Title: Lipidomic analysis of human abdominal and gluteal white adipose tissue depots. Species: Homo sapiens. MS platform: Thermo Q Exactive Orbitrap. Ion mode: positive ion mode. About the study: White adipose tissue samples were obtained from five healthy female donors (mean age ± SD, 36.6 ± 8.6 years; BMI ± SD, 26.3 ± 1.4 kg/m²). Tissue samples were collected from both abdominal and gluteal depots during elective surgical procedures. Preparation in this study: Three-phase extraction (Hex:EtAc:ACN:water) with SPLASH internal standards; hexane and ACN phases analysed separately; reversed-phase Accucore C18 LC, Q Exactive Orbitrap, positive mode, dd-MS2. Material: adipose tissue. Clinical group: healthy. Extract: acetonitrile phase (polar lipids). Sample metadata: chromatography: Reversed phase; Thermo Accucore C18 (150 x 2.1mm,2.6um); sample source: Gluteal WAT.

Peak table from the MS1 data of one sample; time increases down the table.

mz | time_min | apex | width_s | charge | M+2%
287.222 | 28.92 | 1.1e5 | 651 | - | -
371.102 | 28.92 | 9.6e4 | 841 | - | -
306.243 | 28.92 | 6.3e4 | 170 | - | -
550.512 | 28.92 | 5.3e4 | 16 | - | -
797.743 | 28.92 | 4.7e4 | 24 | - | -
317.306 | 28.92 | 4.7e4 | 11 | - | -
400.828 | 28.96 | 1.5e5 | 383 | - | -
429.844 | 28.96 | 9.4e4 | 486 | - | -
585.478 | 28.96 | 5.7e4 | 228 | - | -
349.237 | 28.96 | 5.1e4 | 24 | - | -
688.523 | 29.01 | 7.4e4 | 606 | - | -
326.342 | 29.01 | 7.0e4 | 180 | - | -
409.373 | 29.01 | 5.7e4 | 50 | - | -
577.520 | 29.01 | 5.1e4 | 16 | - | -
600.469 | 29.05 | 1.9e5 | 1009 | - | -
285.299 | 29.05 | 8.7e4 | 1055 | - | -
659.514 | 29.05 | 6.4e4 | 85 | - | -
304.249 | 29.05 | 5.4e4 | 27 | - | -
328.358 | 29.10 | 2.5e5 | 1281 | - | -
586.542 | 29.10 | 1.8e5 | 934 | - | -
631.810 | 29.10 | 1.2e5 | 574 | - | -
550.219 | 29.10 | 8.8e4 | 492 | - | -
269.175 | 29.10 | 6.6e4 | 468 | - | -
774.274 | 29.10 | 5.8e4 | 40 | - | -
413.238 | 29.10 | 4.9e4 | 16 | - | -
674.413 | 29.14 | 1.5e5 | 574 | - | -
551.504 | 29.14 | 1.1e5 | 689 | - | -
448.351 | 29.14 | 8.0e4 | 409 | - | -
313.163 | 29.14 | 5.2e4 | 45 | - | -
726.625 | 29.14 | 4.6e4 | 19 | - | -
670.563 | 29.19 | 5.6e4 | 27 | - | -
627.238 | 29.19 | 5.0e4 | 35 | - | -
328.257 | 29.19 | 4.7e4 | 64 | - | -
314.278 | 29.23 | 9.4e4 | 867 | - | -
341.269 | 29.23 | 5.5e4 | 42 | - | -
305.247 | 29.23 | 4.9e4 | 21 | - | -
565.820 | 29.27 | 8.6e4 | 431 | - | -
335.221 | 29.27 | 7.6e4 | 619 | - | -
633.807 | 29.32 | 6.8e4 | 385 | - | -
439.873 | 29.36 | 1.1e5 | 942 | - | -
356.389 | 29.36 | 5.9e4 | 111 | - | -
761.222 | 29.36 | 5.6e4 | 32 | - | -
456.318 | 29.36 | 5.3e4 | 27 | - | -
425.366 | 29.41 | 1.2e5 | 761 | - | -
538.801 | 29.41 | 1.2e5 | 398 | - | -
389.269 | 29.41 | 5.0e4 | 42 | - | -
405.264 | 29.45 | 4.8e4 | 27 | - | -
500.907 | 29.45 | 4.6e4 | 21 | - | -
846.486 | 29.50 | 7.5e4 | 420 | - | -
481.285 | 29.54 | 5.8e4 | 27 | - | -
684.491 | 29.54 | 5.7e4 | 50 | - | -
577.520 | 29.54 | 5.6e4 | 19 | - | -
522.386 | 29.58 | 9.0e4 | 505 | - | -
478.928 | 29.58 | 8.1e4 | 425 | - | -
613.561 | 29.58 | 8.1e4 | 673 | - | -
277.129 | 29.63 | 1.6e5 | 942 | - | -
298.246 | 29.63 | 5.8e4 | 88 | - | -
627.237 | 29.67 | 6.2e4 | 27 | - | -
439.151 | 29.67 | 6.1e4 | 16 | - | -
643.836 | 29.67 | 6.0e4 | 66 | - | -
291.872 | 29.67 | 5.9e4 | 37 | - | -
464.375 | 29.67 | 4.6e4 | 16 | - | -
252.998 | 29.72 | 2.0e5 | 510 | - | -
699.798 | 29.72 | 9.4e4 | 556 | - | -
363.172 | 29.72 | 7.0e4 | 484 | - | -
559.518 | 29.72 | 5.9e4 | 48 | - | -
315.254 | 29.76 | 1.1e5 | 748 | - | -
285.243 | 29.76 | 9.3e4 | 582 | - | -
307.191 | 29.76 | 6.5e4 | 563 | - | -
269.137 | 29.76 | 6.2e4 | 111 | - | -
774.274 | 29.76 | 6.0e4 | 32 | - | -
593.599 | 29.76 | 5.5e4 | 40 | - | -
469.330 | 29.81 | 2.5e5 | 654 | - | -
280.163 | 29.81 | 2.4e5 | 748 | - | -
273.186 | 29.81 | 2.3e5 | 566 | - | -
604.791 | 29.81 | 1.3e5 | 364 | - | -
601.472 | 29.81 | 6.5e4 | 88 | - | -
537.168 | 29.81 | 6.1e4 | 88 | - | -
367.247 | 29.81 | 6.1e4 | 135 | - | -
409.373 | 29.81 | 5.8e4 | 29 | - | -
286.959 | 29.85 | 2.7e5 | 409 | - | -
518.885 | 29.85 | 6.9e4 | 74 | - | -
476.905 | 29.85 | 5.8e4 | 40 | - | -
571.462 | 29.89 | 1.2e5 | 1314 | - | -
336.239 | 29.89 | 6.8e4 | 48 | - | -
537.396 | 29.89 | 6.4e4 | 77 | - | -
330.009 | 29.94 | 1.4e5 | 529 | - | -
325.200 | 29.94 | 7.0e4 | 114 | - | -
325.238 | 29.94 | 7.0e4 | 69 | - | -
586.872 | 29.94 | 5.6e4 | 32 | - | -
532.386 | 29.94 | 5.4e4 | 35 | - | -
267.232 | 29.94 | 4.7e4 | 40 | - | -
311.127 | 29.98 | 7.5e4 | 305 | - | -
353.231 | 29.98 | 7.1e4 | 308 | - | -
364.931 | 29.98 | 5.9e4 | 27 | - | -
414.851 | 29.98 | 5.4e4 | 35 | - | -
281.212 | 29.98 | 5.2e4 | 29 | - | -
325.272 | 29.98 | 5.2e4 | 19 | - | -
350.064 | 29.98 | 5.1e4 | 37 | - | -
336.311 | 30.03 | 1.2e5 | 1295 | - | -
464.912 | 30.03 | 8.9e4 | 329 | - | -
516.392 | 30.03 | 6.2e4 | 74 | - | -
475.416 | 30.03 | 6.2e4 | 27 | - | -
329.361 | 30.03 | 5.5e4 | 24 | - | -
518.370 | 30.07 | 4.8e4 | 16 | - | -
701.256 | 30.11 | 7.3e4 | 710 | - | -
657.587 | 30.11 | 6.2e4 | 210 | - | -
905.760 | 30.11 | 5.5e4 | 45 | - | -
647.385 | 30.16 | 1.2e5 | 742 | - | -
1022.745 | 30.16 | 6.5e4 | 35 | - | -
353.901 | 30.16 | 6.2e4 | 40 | - | -
701.795 | 30.16 | 5.9e4 | 43 | - | -
306.243 | 30.16 | 5.7e4 | 66 | - | -
329.160 | 30.16 | 5.6e4 | 29 | - | -
460.293 | 30.16 | 5.3e4 | 16 | - | -
256.264 | 30.20 | 1.7e5 | 867 | - | -
890.783 | 30.20 | 1.2e5 | 643 | - | -
263.238 | 30.20 | 9.5e4 | 1246 | - | -
295.213 | 30.20 | 7.3e4 | 359 | - | -
476.905 | 30.20 | 6.0e4 | 37 | - | -
761.222 | 30.20 | 5.3e4 | 43 | - | -
313.163 | 30.20 | 5.0e4 | 21 | - | -
344.866 | 30.25 | 1.7e5 | 441 | - | -
325.293 | 30.25 | 6.8e4 | 263 | - | -
981.776 | 30.25 | 6.1e4 | 29 | - | -
507.861 | 30.29 | 9.8e4 | 774 | - | -
478.179 | 30.29 | 7.9e4 | 595 | - | -
614.903 | 30.29 | 6.4e4 | 58 | - | -
627.237 | 30.29 | 6.2e4 | 69 | - | -
531.409 | 30.29 | 5.5e4 | 85 | - | -
644.496 | 30.34 | 1.4e5 | 867 | - | -
687.203 | 30.38 | 6.8e4 | 547 | - | -
736.863 | 30.38 | 6.1e4 | 35 | - | -
803.544 | 30.38 | 5.9e4 | 19 | - | -
835.772 | 30.42 | 6.4e4 | 136 | - | -
263.165 | 30.42 | 6.2e4 | 93 | - | -
502.411 | 30.42 | 5.5e4 | 32 | - | -
684.614 | 30.42 | 5.4e4 | 104 | - | -
893.801 | 30.47 | 1.0e5 | 969 | - | -
670.564 | 30.47 | 6.6e4 | 66 | - | -
838.750 | 30.51 | 1.6e5 | 907 | - | -
328.012 | 30.51 | 1.4e5 | 564 | - | -
832.242 | 30.51 | 7.0e4 | 75 | - | -
270.215 | 30.51 | 6.8e4 | 1081 | - | -
837.737 | 30.51 | 5.9e4 | 74 | - | -
852.732 | 30.51 | 5.4e4 | 16 | - | -
436.859 | 30.51 | 5.4e4 | 37 | - | -
284.994 | 30.56 | 1.7e5 | 314 | - | -
672.779 | 30.56 | 1.1e5 | 332 | - | -
504.321 | 30.56 | 6.1e4 | 130 | - | -
342.869 | 30.60 | 2.5e5 | 492 | - | -
469.394 | 30.60 | 1.1e5 | 1073 | - | -
271.116 | 30.60 | 6.7e4 | 237 | - | -
351.253 | 30.60 | 5.0e4 | 40 | - | -
684.491 | 30.65 | 5.8e4 | 40 | - | -
413.239 | 30.65 | 4.8e4 | 21 | - | -
505.864 | 30.69 | 2.8e5 | 1044 | - | -
291.254 | 30.69 | 2.0e5 | 1176 | - | -
265.181 | 30.69 | 1.1e5 | 1314 | - | -
396.925 | 30.69 | 5.4e4 | 16 | - | -
269.175 | 30.73 | 7.4e4 | 122 | - | -
371.885 | 30.73 | 7.0e4 | 48 | - | -
408.917 | 30.73 | 5.9e4 | 117 | - | -
388.343 | 30.78 | 1.1e5 | 492 | - | -
513.420 | 30.78 | 1.1e5 | 785 | - | -
674.776 | 30.78 | 1.1e5 | 324 | - | -
330.264 | 30.78 | 6.0e4 | 50 | - | -
414.851 | 30.78 | 5.7e4 | 16 | - | -
295.153 | 30.78 | 5.0e4 | 13 | - | -
601.524 | 30.82 | 7.1e4 | 107 | - | -
803.544 | 30.82 | 5.5e4 | 40 | - | -
573.852 | 30.87 | 2.3e5 | 990 | - | -
283.264 | 30.87 | 2.1e5 | 1748 | - | -
670.563 | 30.87 | 6.7e4 | 93 | - | -
261.149 | 30.87 | 5.9e4 | 51 | - | -
742.763 | 30.91 | 8.7e4 | 284 | - | -
326.342 | 30.91 | 6.7e4 | 29 | - | -
331.225 | 30.91 | 5.4e4 | 24 | - | -
251.163 | 30.96 | 8.9e4 | 452 | - | -
740.766 | 30.96 | 8.8e4 | 319 | - | -
279.181 | 30.96 | 8.8e4 | 1214 | - | -
353.901 | 30.96 | 6.6e4 | 56 | - | -
310.237 | 30.96 | 6.4e4 | 128 | - | -
385.179 | 30.96 | 6.2e4 | 27 | - | -
356.389 | 30.96 | 6.0e4 | 88 | - | -
668.876 | 30.96 | 5.9e4 | 11 | - | -
553.461 | 31.00 | 1.6e5 | 444 | 1 | -
497.426 | 31.00 | 9.5e4 | 1079 | - | -
880.763 | 31.00 | 8.5e4 | 115 | - | -
391.342 | 31.00 | 6.0e4 | 50 | - | -
267.121 | 31.00 | 5.5e4 | 32 | - | -
437.876 | 31.04 | 3.2e5 | 1079 | - | -
313.366 | 31.04 | 1.5e5 | 1308 | - | -
255.232 | 31.04 | 1.4e5 | 971 | - | -
304.249 | 31.04 | 5.4e4 | 27 | - | -
570.438 | 31.09 | 9.6e4 | 303 | - | -
432.333 | 31.09 | 7.8e4 | 1049 | - | -
473.325 | 31.09 | 7.7e4 | 22 | - | -
643.836 | 31.09 | 7.6e4 | 149 | - | -
367.246 | 31.09 | 6.3e4 | 37 | - | -
